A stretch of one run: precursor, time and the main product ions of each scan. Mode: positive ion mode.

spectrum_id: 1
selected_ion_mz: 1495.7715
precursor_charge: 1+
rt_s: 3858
mz_values: [337.2113, 597.5995, 598.5776, 623.5438, 624.5911, 853.4437, 854.4655, 871.4137, 872.4658, 873.4932, 879.4989, 880.5043, 897.5076, 898.4940, 899.5493, 1477.6029]
intensity_values: [5, 19, 20, 22, 17, 4, 7, 73, 85, 20, 5, 7, 83, 100, 22, 4]

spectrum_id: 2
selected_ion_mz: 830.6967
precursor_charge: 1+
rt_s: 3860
mz_values: [184.1389, 341.3439, 524.6696, 579.4851, 607.7848, 626.5936, 633.7578, 669.8203, 690.6781, 706.4604, 707.7219, 709.5865, 732.7710, 788.8379, 813.0896, 830.7069]
intensity_values: [5, 1, 1, 1, 1, 1, 1, 1, 1, 2, 1, 1, 1, 2, 2, 100]

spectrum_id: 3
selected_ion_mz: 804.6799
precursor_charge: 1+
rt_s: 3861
mz_values: [183.9996, 184.9851, 341.3643, 366.4116, 384.2883, 464.1465, 520.3806, 538.3518, 551.7949, 649.5826, 651.6221, 663.6907, 686.8870, 706.6962, 745.7467, 761.7367, 786.9801]
intensity_values: [100, 4, 4, 6, 4, 6, 5, 14, 7, 4, 56, 14, 4, 38, 14, 7, 14]

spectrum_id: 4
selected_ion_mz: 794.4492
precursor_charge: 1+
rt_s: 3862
mz_values: [264.2555, 331.0361, 387.2615, 427.7772, 546.6127, 614.7550, 615.4777, 616.7142, 632.7266, 735.0707, 751.5697, 775.4781, 784.6870]
intensity_values: [76, 5, 5, 5, 9, 100, 8, 14, 49, 6, 5, 6, 12]

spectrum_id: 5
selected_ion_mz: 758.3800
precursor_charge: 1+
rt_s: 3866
mz_values: [127.9820, 146.8689, 184.0727, 185.0761, 216.7952, 228.9116, 294.3158, 329.1090, 350.3771, 354.8967, 419.6683, 449.0757, 479.4919, 515.7702, 602.6840, 753.6470, 758.3777]
intensity_values: [4, 5, 100, 8, 4, 5, 8, 6, 4, 5, 5, 4, 6, 4, 4, 4, 28]

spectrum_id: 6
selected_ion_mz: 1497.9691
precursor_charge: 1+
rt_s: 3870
mz_values: [599.5115, 600.5903, 623.5302, 624.5341, 625.4833, 848.4176, 855.4617, 871.6204, 872.5309, 873.4911, 874.4799, 875.6117, 897.4879, 898.5188, 899.5177, 900.5011, 924.5516, 1480.1355]
intensity_values: [36, 24, 24, 34, 11, 11, 10, 15, 25, 96, 84, 32, 49, 100, 65, 33, 9, 9]

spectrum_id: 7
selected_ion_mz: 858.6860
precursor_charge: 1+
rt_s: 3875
mz_values: [183.9970, 207.9111, 651.6613, 673.5492, 760.6104, 771.5797, 815.6489]
intensity_values: [44, 13, 25, 100, 13, 35, 10]

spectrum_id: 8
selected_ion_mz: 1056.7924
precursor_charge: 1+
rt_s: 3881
mz_values: [649.6580, 651.5483]
intensity_values: [17, 100]

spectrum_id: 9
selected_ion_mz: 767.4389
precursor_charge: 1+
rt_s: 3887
mz_values: [264.3028, 265.3015, 379.2643, 501.3530, 557.9221, 571.6071, 585.7720, 586.6434, 587.7506, 626.5047, 627.8272, 647.6860, 669.5576, 711.2047, 721.8994, 732.5485, 748.7389, 749.5312]
intensity_values: [14, 30, 16, 31, 12, 21, 10, 31, 100, 34, 21, 73, 16, 12, 17, 17, 11, 32]

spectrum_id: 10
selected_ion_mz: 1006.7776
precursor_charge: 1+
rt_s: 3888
mz_values: [372.3091, 402.3678, 599.5847, 627.6169, 934.0231, 988.5271, 989.9575]
intensity_values: [5, 6, 26, 100, 5, 6, 4]

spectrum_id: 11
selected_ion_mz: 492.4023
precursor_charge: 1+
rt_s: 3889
mz_values: [141.1611, 181.1603, 198.0651, 207.1630, 249.2542, 326.2997, 338.3371, 349.3301, 379.2848, 423.7724, 433.5073, 438.2319, 439.3542, 447.4731, 448.2243, 449.4520, 464.3993, 475.4182]
intensity_values: [6, 9, 21, 7, 10, 10, 15, 9, 17, 7, 7, 21, 11, 100, 22, 30, 16, 27]

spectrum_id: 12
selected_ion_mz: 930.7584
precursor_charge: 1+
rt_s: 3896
mz_values: [280.0337, 342.2487, 381.4164, 414.0991, 493.7206, 576.5223, 589.6982, 657.0388, 689.8202, 714.9438, 747.7216, 832.7095, 846.3864, 854.0258, 871.9990, 912.2050, 912.9233, 921.2616]
intensity_values: [12, 16, 12, 15, 11, 19, 12, 15, 12, 13, 22, 15, 17, 11, 22, 17, 100, 31]

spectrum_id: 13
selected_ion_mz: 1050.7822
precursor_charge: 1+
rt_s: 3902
mz_values: [302.3098, 400.2502, 417.2440, 428.3573, 446.3466, 474.5010, 526.3815, 605.4579, 725.7212, 746.5696, 764.6127, 766.1810, 794.7941, 867.8864, 988.0441, 994.7198, 1032.8092, 1033.5837]
intensity_values: [26, 100, 11, 21, 16, 12, 72, 10, 33, 21, 84, 12, 10, 24, 16, 18, 27, 27]

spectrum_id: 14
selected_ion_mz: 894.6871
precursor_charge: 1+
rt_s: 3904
mz_values: [146.9813, 184.0727, 467.2519, 689.6425, 711.6236, 835.6166, 894.6898]
intensity_values: [100, 7, 6, 40, 71, 19, 8]

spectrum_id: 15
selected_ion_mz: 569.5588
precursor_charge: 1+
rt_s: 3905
mz_values: [275.2777, 283.2765, 311.3393, 345.1912, 497.4562, 509.3427, 511.6201, 513.2457, 515.4561, 541.4749, 551.3888, 552.4861]
intensity_values: [5, 11, 5, 7, 9, 18, 16, 29, 7, 8, 100, 10]

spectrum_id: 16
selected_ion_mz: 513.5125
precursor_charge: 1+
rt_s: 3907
mz_values: [167.0469, 209.1773, 264.1599, 289.2470, 381.1202, 403.1116, 421.4605, 423.3126, 428.3536, 441.5104, 477.4261, 485.3538, 495.3637, 511.3427]
intensity_values: [23, 7, 14, 36, 87, 26, 51, 64, 34, 100, 30, 36, 67, 34]

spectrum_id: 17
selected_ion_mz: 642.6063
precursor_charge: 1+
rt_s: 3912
mz_values: [264.2679, 292.2992]
intensity_values: [100, 96]

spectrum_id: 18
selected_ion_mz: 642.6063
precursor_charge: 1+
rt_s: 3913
mz_values: [264.2215, 292.2747, 341.2737, 368.4565, 607.6325, 624.6454, 625.6041]
intensity_values: [100, 96, 17, 6, 18, 10, 8]

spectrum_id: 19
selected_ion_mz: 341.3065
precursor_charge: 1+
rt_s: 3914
mz_values: [85.0664, 95.0878, 109.0370, 111.1194, 123.0561, 137.1042, 139.1589, 151.1501, 249.2250, 267.2548, 285.2867]
intensity_values: [12, 19, 19, 16, 17, 12, 5, 9, 16, 50, 100]

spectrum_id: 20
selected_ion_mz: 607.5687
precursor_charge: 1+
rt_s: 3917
mz_values: [137.0800, 151.1216, 165.1189, 249.2615, 250.2710, 267.2743, 268.2647, 323.3460, 325.3238]
intensity_values: [9, 8, 5, 21, 5, 100, 25, 5, 5]

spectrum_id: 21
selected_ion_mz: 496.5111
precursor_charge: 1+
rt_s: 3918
mz_values: [384.2772, 406.4666, 424.4381, 439.2116, 440.2880, 441.4482, 450.4585, 478.6598]
intensity_values: [6, 10, 9, 18, 100, 7, 4, 16]

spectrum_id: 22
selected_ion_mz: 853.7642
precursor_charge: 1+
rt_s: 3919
mz_values: [443.5064, 448.4854, 599.5892, 661.5767, 673.6877, 675.0007, 675.9010, 690.6610, 691.7429, 712.7224, 730.8004, 771.7179, 810.6705, 818.0026, 824.4253, 826.5846, 835.8260, 836.8107]
intensity_values: [7, 5, 9, 6, 100, 8, 9, 17, 31, 15, 6, 5, 41, 6, 6, 6, 29, 14]

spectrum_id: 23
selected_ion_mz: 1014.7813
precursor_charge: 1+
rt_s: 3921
mz_values: [607.5381, 630.5732, 635.5441, 996.8284]
intensity_values: [12, 100, 12, 33]

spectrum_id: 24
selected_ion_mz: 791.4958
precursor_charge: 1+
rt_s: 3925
mz_values: [264.3092, 366.3667, 423.5021, 600.7899, 612.6349, 614.6340, 630.6796, 651.5919, 694.5248, 764.6814]
intensity_values: [41, 7, 6, 7, 100, 10, 47, 31, 5, 6]

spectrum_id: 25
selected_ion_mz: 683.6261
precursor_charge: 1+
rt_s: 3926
mz_values: [221.0392, 241.3007, 340.9580, 355.0538, 397.4473, 429.0487, 445.5153, 452.5113, 465.4673, 480.5565, 624.5808, 625.7027, 638.6351, 665.8383, 666.6250, 667.5206]
intensity_values: [6, 9, 14, 21, 5, 100, 4, 5, 4, 12, 6, 7, 5, 43, 38, 4]

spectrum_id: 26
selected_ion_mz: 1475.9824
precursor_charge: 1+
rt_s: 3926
mz_values: [576.7172, 599.5978, 600.6144, 601.6179, 602.5530, 603.5952, 849.6298, 851.5774, 872.5400, 873.4736, 874.5211, 875.5444, 876.5037, 877.5099, 898.5555, 899.5863, 900.5837, 901.5474]
intensity_values: [5, 23, 16, 26, 19, 9, 7, 7, 6, 57, 100, 87, 79, 29, 8, 10, 12, 7]

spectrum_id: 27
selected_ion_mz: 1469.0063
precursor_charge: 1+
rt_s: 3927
mz_values: [744.4226, 766.7721, 845.4092, 846.3909, 853.4301, 870.6130, 871.5229, 875.2709, 875.8993, 893.4810, 894.9408, 1007.9076, 1082.8473, 1212.9415, 1328.0841, 1346.3000, 1425.8458, 1451.1118]
intensity_values: [19, 19, 31, 23, 30, 20, 100, 29, 19, 96, 24, 19, 25, 21, 26, 23, 24, 79]

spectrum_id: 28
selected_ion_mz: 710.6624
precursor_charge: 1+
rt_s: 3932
mz_values: [227.1598, 255.2453, 283.2753, 311.2507, 325.1936, 409.4225, 423.4339, 437.4383, 465.4391, 493.5661, 521.4999, 530.5885, 549.6187, 664.6287, 665.5083, 692.2994, 693.6298, 694.6552]
intensity_values: [16, 23, 11, 12, 13, 11, 15, 30, 32, 46, 57, 15, 14, 15, 82, 18, 100, 12]

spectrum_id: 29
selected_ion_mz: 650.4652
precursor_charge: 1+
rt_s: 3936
mz_values: [349.2094, 386.2747, 387.2932, 388.3106, 441.3472, 442.3208, 443.3372, 444.3518, 592.6180, 593.4893, 594.4937]
intensity_values: [6, 8, 11, 5, 16, 62, 100, 58, 4, 23, 40]

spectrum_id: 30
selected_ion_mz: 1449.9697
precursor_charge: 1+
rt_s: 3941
mz_values: [598.8957, 600.4857, 823.8099, 824.6772, 847.5688, 848.5590, 849.5162, 850.5037, 851.4364, 852.4795, 872.3810, 873.6438, 874.5981, 875.3447, 899.5278, 900.5848, 1405.8029, 1431.2170]
intensity_values: [25, 24, 69, 49, 35, 30, 78, 80, 52, 62, 56, 100, 59, 39, 23, 76, 31, 38]

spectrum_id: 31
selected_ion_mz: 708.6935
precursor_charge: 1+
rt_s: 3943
mz_values: [264.2683, 439.2024, 495.2633, 551.3270, 607.3894, 663.4522]
intensity_values: [5, 5, 69, 100, 48, 6]

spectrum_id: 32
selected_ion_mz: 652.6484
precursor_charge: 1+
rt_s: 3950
mz_values: [140.9549, 169.1345, 171.1379, 183.1474, 197.0763, 201.1770, 209.1179, 241.2338, 253.1490, 267.2475, 312.2834, 325.3234, 341.2758, 342.2798, 367.2876, 368.3534, 634.6937, 635.6038]
intensity_values: [7, 7, 7, 7, 9, 11, 7, 7, 7, 7, 7, 7, 64, 64, 11, 10, 100, 11]

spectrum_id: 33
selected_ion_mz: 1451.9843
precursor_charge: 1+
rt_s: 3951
mz_values: [575.5759, 576.6187, 601.6853, 603.7343, 807.5629, 847.7399, 848.5753, 849.5415, 850.5419, 851.6161, 852.5649, 854.4222, 875.5844, 876.5178, 877.4635, 878.5839, 1251.9106, 1433.2106]
intensity_values: [32, 29, 50, 25, 14, 18, 16, 35, 66, 20, 28, 34, 100, 96, 48, 43, 17, 21]

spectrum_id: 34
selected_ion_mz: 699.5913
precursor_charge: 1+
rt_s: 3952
mz_values: [269.2108, 357.2462, 375.2543, 429.2960, 681.6012]
intensity_values: [6, 50, 16, 100, 53]

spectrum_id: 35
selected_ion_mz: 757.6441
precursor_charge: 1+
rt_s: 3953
mz_values: [252.9430, 505.5010, 574.3678, 590.5955, 637.9329, 659.6234, 697.6754, 698.6040, 712.5321, 720.9878, 722.0057, 738.5640, 739.6198]
intensity_values: [6, 12, 9, 27, 15, 12, 97, 75, 21, 10, 11, 100, 86]

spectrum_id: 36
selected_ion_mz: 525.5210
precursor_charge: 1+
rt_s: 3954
mz_values: [381.2800, 453.5362, 507.5184]
intensity_values: [5, 19, 100]

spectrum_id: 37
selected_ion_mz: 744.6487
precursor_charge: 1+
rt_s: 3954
mz_values: [474.2592, 490.3575, 603.6955, 647.6039, 699.6313, 714.7283, 726.0985, 726.8088, 727.7100]
intensity_values: [8, 5, 18, 5, 100, 7, 8, 18, 5]

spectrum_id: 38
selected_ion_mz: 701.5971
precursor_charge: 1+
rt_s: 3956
mz_values: [269.2267, 270.2438, 357.3007, 358.3179, 359.2953, 375.3718, 376.3275, 377.3098, 429.3009, 430.2868, 431.2979, 432.0823, 683.0244, 683.6476]
intensity_values: [8, 5, 23, 36, 44, 9, 10, 20, 25, 75, 100, 5, 15, 100]

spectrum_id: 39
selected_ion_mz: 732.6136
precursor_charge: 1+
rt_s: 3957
mz_values: [184.0770, 185.0234, 393.4254, 463.4051, 593.4706, 607.5126, 634.9419, 713.9082, 714.9753, 715.6165, 716.5707]
intensity_values: [13, 4, 7, 6, 16, 11, 6, 9, 28, 100, 8]

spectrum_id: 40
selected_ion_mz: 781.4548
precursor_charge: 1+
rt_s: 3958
mz_values: [340.0388, 389.3881, 407.3837, 763.3110, 764.3926]
intensity_values: [18, 33, 100, 6, 36]

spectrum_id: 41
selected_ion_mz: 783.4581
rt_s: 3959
mz_values: [184.0096, 340.0260, 341.0415, 341.9784, 389.4499, 390.3679, 391.3868, 407.4238, 408.4118, 409.4249, 600.5569, 603.7643, 621.6707, 723.5193, 724.5898, 727.6819, 764.7764, 766.3298]
intensity_values: [24, 24, 9, 20, 34, 17, 35, 96, 63, 93, 4, 9, 4, 17, 48, 4, 8, 100]

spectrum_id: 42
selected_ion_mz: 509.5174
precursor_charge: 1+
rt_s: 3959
mz_values: [434.4848, 435.5214, 454.5389, 455.5450]
intensity_values: [4, 16, 27, 100]

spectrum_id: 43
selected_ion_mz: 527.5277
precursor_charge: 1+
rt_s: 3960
mz_values: [262.2490, 385.4143, 455.5049, 467.3579, 492.1058, 508.1615, 525.4260]
intensity_values: [8, 22, 100, 29, 28, 44, 27]

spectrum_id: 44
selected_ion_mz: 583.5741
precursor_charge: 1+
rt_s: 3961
mz_values: [275.1235, 279.2086, 330.3514, 393.4552, 410.2511, 415.4022, 429.3066, 509.6841, 510.9707, 511.6786, 527.4518, 539.4727, 565.2468, 566.4171]
intensity_values: [15, 19, 14, 7, 9, 51, 20, 32, 19, 43, 79, 40, 100, 18]

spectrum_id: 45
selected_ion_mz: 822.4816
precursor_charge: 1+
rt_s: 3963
mz_values: [184.1175, 264.1721, 292.3389, 313.2828, 462.2424, 642.9819, 653.5376, 660.8041, 694.6844, 725.0497, 764.8185, 766.4915, 794.8512, 804.2637, 809.1700]
intensity_values: [35, 64, 69, 25, 82, 72, 35, 55, 47, 100, 90, 82, 84, 37, 41]

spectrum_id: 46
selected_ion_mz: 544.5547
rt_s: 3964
mz_values: [391.3459, 392.7838, 431.4008, 446.4995, 447.4063, 526.7026]
intensity_values: [35, 75, 72, 29, 58, 100]

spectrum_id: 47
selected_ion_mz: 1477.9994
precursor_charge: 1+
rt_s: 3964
mz_values: [601.6385, 602.5885, 603.6142, 604.5764, 849.6221, 850.5260, 851.5789, 873.6373, 874.6022, 875.5341, 876.5742, 877.5372, 878.5385, 879.6158, 900.6145, 901.5839, 902.5933, 903.6401]
intensity_values: [28, 27, 11, 8, 7, 10, 12, 15, 15, 73, 100, 35, 15, 12, 7, 12, 10, 8]

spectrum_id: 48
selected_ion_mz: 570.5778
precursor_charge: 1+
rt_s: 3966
mz_values: [171.0945, 185.1422, 241.0974, 268.2748, 409.4964, 422.8843, 423.4919, 429.2937, 444.6894, 459.3212, 462.5571, 464.3095, 486.4690, 533.7039, 534.7939, 535.4547, 552.3659, 553.4244]
intensity_values: [9, 33, 8, 10, 15, 8, 100, 7, 11, 13, 18, 13, 8, 10, 26, 27, 41, 96]

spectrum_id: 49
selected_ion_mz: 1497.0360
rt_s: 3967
mz_values: [625.5215, 849.5332, 871.5853, 872.5980, 873.5868, 874.6514, 875.5522, 881.5643, 893.5856, 894.5616, 895.5538, 897.4846, 898.7118, 899.5779, 900.6775, 903.5742, 921.6030, 922.5223]
intensity_values: [22, 19, 92, 55, 30, 20, 19, 24, 34, 20, 18, 28, 40, 100, 40, 23, 69, 34]

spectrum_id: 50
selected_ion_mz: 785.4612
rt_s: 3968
mz_values: [184.1616, 389.4478, 409.7745, 489.3571, 552.5814, 558.6232, 649.5726, 685.6565, 697.7333, 698.5909, 726.7252, 767.7538]
intensity_values: [14, 35, 25, 11, 16, 22, 18, 20, 24, 17, 100, 61]

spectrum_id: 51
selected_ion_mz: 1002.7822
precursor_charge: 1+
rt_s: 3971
mz_values: [327.3391, 349.1840, 416.3259, 603.6105, 717.5659, 735.7850, 764.7810, 790.6381, 795.1747, 861.7914, 872.7310, 879.9010, 941.9740, 951.4015, 957.9139, 966.9607, 984.0392, 985.3142]
intensity_values: [27, 29, 29, 49, 31, 25, 33, 28, 30, 50, 35, 40, 22, 26, 39, 28, 62, 100]

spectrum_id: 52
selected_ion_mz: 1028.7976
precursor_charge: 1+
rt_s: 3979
mz_values: [509.3564, 599.6591, 644.4039, 743.5360, 749.8871, 876.0773, 887.9065, 897.9916, 933.0184, 968.8260, 971.8802, 972.7894, 973.8727, 998.8724, 999.6815, 1009.8872, 1010.6688, 1012.9235]
intensity_values: [21, 16, 21, 14, 18, 13, 14, 24, 15, 45, 20, 100, 32, 41, 47, 21, 27, 35]

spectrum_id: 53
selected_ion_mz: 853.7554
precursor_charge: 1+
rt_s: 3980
mz_values: [551.2119, 557.2712, 578.4218, 579.6963, 670.6980, 672.7424, 703.2738, 710.7935, 755.6293, 761.0911, 772.3575, 782.7802, 794.0883, 826.6351, 833.6237, 835.4191, 836.0676, 836.8326]
intensity_values: [12, 11, 16, 30, 11, 14, 16, 25, 48, 16, 21, 41, 15, 24, 11, 100, 53, 54]

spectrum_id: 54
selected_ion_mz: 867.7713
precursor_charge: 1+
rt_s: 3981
mz_values: [675.7286, 683.5355, 686.7389, 687.7197, 688.7034, 689.7490, 705.7152, 849.7789, 850.6737]
intensity_values: [12, 6, 12, 100, 6, 16, 62, 17, 5]

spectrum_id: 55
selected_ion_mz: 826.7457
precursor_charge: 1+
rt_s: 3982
mz_values: [193.1655, 374.4156, 395.2513, 408.4391, 430.4742, 486.5541, 488.2634, 507.5663, 543.5752, 575.3680, 589.0756, 647.0178, 664.4767, 763.7026, 768.7148, 781.9165, 808.7490, 809.5752]
intensity_values: [16, 12, 19, 17, 13, 19, 14, 47, 12, 12, 18, 12, 25, 19, 25, 13, 100, 16]

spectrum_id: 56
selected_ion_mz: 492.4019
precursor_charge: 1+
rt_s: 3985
mz_values: [125.0956, 136.1639, 167.9423, 227.1738, 240.1258, 243.2108, 282.3168, 310.2241, 361.3016, 367.2770, 403.9887, 435.1990, 439.6840, 447.4010, 457.3647, 464.5381, 465.2649, 478.6963]
intensity_values: [16, 7, 12, 12, 11, 10, 9, 5, 12, 8, 13, 18, 15, 100, 10, 22, 12, 9]

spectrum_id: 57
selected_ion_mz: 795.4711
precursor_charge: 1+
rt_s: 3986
mz_values: [264.3053, 265.1859, 557.8600, 614.6317, 615.6635, 616.8054, 633.8159, 655.8911, 665.4821, 671.6740, 697.5801, 738.8446, 750.0763, 759.9291, 763.6918, 767.0103, 777.9213, 780.6394]
intensity_values: [34, 16, 7, 41, 100, 6, 42, 8, 9, 5, 12, 5, 10, 7, 6, 5, 11, 13]

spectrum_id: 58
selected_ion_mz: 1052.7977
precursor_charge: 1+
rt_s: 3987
mz_values: [426.3561, 442.0419, 443.2053, 526.4536, 541.7385, 584.6061, 666.8273, 702.6125, 748.5289, 766.5380, 869.7068, 952.8748, 992.7389, 993.8036, 995.1415, 1022.9785, 1034.7753, 1036.7272]
intensity_values: [6, 11, 17, 11, 5, 17, 28, 20, 10, 6, 49, 5, 24, 100, 17, 9, 50, 18]

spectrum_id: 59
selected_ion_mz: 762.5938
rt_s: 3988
mz_values: [183.9995, 185.0338]
intensity_values: [100, 9]

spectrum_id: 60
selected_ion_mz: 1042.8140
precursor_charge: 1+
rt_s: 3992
mz_values: [310.3097, 385.2729, 560.5753, 578.5853, 640.5408, 658.5516]
intensity_values: [17, 14, 76, 5, 5, 100]

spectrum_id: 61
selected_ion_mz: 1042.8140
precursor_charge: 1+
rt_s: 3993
mz_values: [526.7581, 635.6068, 658.6927, 774.5383, 1001.1052, 1024.9264]
intensity_values: [4, 18, 100, 4, 5, 48]

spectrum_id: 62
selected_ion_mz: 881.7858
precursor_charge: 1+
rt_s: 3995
mz_values: [257.0689, 269.1613, 323.2472, 497.5070, 523.6774, 584.7744, 599.5166, 737.6820, 772.5193, 794.0217, 794.6478, 797.1495, 822.7911, 852.9299, 861.9989, 863.8578, 864.8811, 879.9668]
intensity_values: [24, 49, 34, 38, 30, 35, 24, 28, 25, 31, 32, 28, 58, 36, 32, 87, 100, 37]

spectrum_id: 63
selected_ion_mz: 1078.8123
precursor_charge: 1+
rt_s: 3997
mz_values: [442.4276, 444.6772, 721.7031, 792.8938, 794.5060, 844.7236, 895.9666, 1028.8143, 1060.3090, 1060.9225, 1076.9596]
intensity_values: [63, 20, 21, 45, 69, 26, 57, 15, 100, 59, 29]

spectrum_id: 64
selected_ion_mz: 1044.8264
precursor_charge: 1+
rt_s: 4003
mz_values: [95.0853, 308.2940, 310.3096, 311.3129, 385.2731, 386.2758, 389.3041, 558.5596, 560.5760, 561.5785, 562.5814, 579.5880, 580.5924, 638.5273, 656.5363, 658.5513, 659.5548, 660.5578]
intensity_values: [6, 7, 43, 16, 14, 16, 18, 77, 37, 88, 60, 7, 6, 5, 99, 38, 100, 87]

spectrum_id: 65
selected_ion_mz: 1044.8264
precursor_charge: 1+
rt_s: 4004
mz_values: [576.8265, 579.7317, 580.7645, 636.6207, 637.6193, 656.7086, 658.6097, 659.6113, 660.5685, 1025.0956, 1025.9805, 1026.9651]
intensity_values: [10, 7, 6, 6, 24, 86, 36, 100, 78, 4, 11, 83]

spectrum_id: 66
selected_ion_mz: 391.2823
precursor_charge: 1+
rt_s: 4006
mz_values: [113.1509, 149.0190, 222.1692, 233.2121, 251.1080, 259.2694, 279.2212, 294.3006, 332.0304, 332.9233, 346.3450, 349.2057, 355.4297, 372.2382, 373.2020, 373.8134]
intensity_values: [22, 64, 11, 7, 21, 11, 69, 29, 14, 10, 5, 13, 6, 19, 100, 32]

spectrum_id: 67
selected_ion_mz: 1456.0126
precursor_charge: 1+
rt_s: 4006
mz_values: [575.6820, 595.2410, 604.7405, 605.6023, 827.7039, 849.5419, 850.6415, 851.5780, 852.5236, 853.4901, 854.6128, 861.5811, 876.5811, 877.6714, 878.6021, 879.6185, 880.6007, 1437.2363]
intensity_values: [21, 15, 41, 22, 16, 21, 81, 54, 56, 32, 17, 16, 20, 78, 91, 100, 37, 15]

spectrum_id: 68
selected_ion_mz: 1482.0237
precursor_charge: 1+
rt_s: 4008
mz_values: [601.6517, 602.5093, 603.5779, 604.5741, 605.5433, 606.6544, 830.6241, 831.6510, 854.9772, 859.6124, 875.6970, 876.6384, 877.5470, 878.5409, 879.5541, 880.6263, 881.6240, 1463.3307]
intensity_values: [11, 24, 33, 27, 25, 7, 6, 5, 9, 9, 17, 70, 85, 100, 88, 44, 12, 7]

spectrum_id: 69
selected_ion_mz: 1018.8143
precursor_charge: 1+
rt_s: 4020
mz_values: [95.0854, 121.1008, 307.2988, 310.3096, 361.2723, 560.5751, 640.5403, 658.5515]
intensity_values: [5, 4, 8, 39, 8, 67, 5, 100]

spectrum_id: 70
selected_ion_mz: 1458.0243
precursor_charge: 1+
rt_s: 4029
mz_values: [577.7289, 806.4434, 822.5929, 829.6696, 859.7218, 865.6119, 869.6326, 878.6095, 881.5732, 1006.9606, 1122.3048, 1315.9551, 1396.5137, 1397.5132, 1399.3707, 1423.2719, 1439.3932, 1440.2992]
intensity_values: [46, 61, 35, 35, 64, 40, 46, 35, 100, 40, 38, 64, 33, 51, 47, 39, 74, 71]

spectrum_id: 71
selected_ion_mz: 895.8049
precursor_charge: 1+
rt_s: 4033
mz_values: [208.0338, 497.3601, 498.4223, 499.3711, 500.4384, 567.5803, 585.5994, 635.6998, 638.7090, 775.5270, 828.1831, 836.5820, 858.7029, 868.4275, 877.3364, 878.2328, 878.9877, 889.3779]
intensity_values: [25, 51, 95, 36, 26, 44, 24, 49, 26, 24, 32, 100, 26, 50, 70, 49, 23, 36]

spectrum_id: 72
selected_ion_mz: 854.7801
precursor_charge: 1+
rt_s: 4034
mz_values: [132.0975, 184.0729, 234.9999, 248.8108, 278.9398, 285.2056, 286.2051, 345.0261, 383.2938, 416.8197, 419.1243, 508.5150, 551.6840, 668.9357, 672.5104, 716.5237, 837.8299, 838.7256]
intensity_values: [19, 100, 19, 19, 23, 49, 28, 18, 19, 20, 20, 57, 19, 19, 21, 18, 23, 19]

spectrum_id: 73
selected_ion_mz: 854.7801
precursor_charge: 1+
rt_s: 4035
mz_values: [216.2500, 353.6785, 431.2167, 487.2449, 515.5497, 551.6985, 599.7582, 757.4465, 781.0414, 793.6168, 797.8453, 809.8217, 811.9020, 834.6720, 837.3636, 837.9988, 838.9720, 841.6648]
intensity_values: [11, 8, 12, 18, 9, 13, 11, 11, 12, 9, 16, 9, 12, 16, 33, 100, 37, 24]

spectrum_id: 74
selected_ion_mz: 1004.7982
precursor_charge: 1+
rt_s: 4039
mz_values: [247.2019, 614.7137, 642.1815, 661.5442, 710.6284, 724.6459, 748.5936, 764.5916, 766.8545, 792.6880, 811.7894, 825.1007, 933.3037, 945.0685, 945.7267, 986.0444, 987.0439, 988.9229]
intensity_values: [6, 9, 12, 16, 10, 8, 20, 10, 14, 9, 13, 10, 18, 17, 22, 100, 35, 24]

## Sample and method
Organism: Mus musculus
Mass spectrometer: LTQ Orbitrap Velos
Sample: extract: MPLEx chloroform/methanol, lipid phase; method: LC-MS/MS lipidomics, positive mode, C18 150 mm; treatment: wild-type West Nile virus; time: 6 days; strain: C57BL/6J; material: brain cortex
Study: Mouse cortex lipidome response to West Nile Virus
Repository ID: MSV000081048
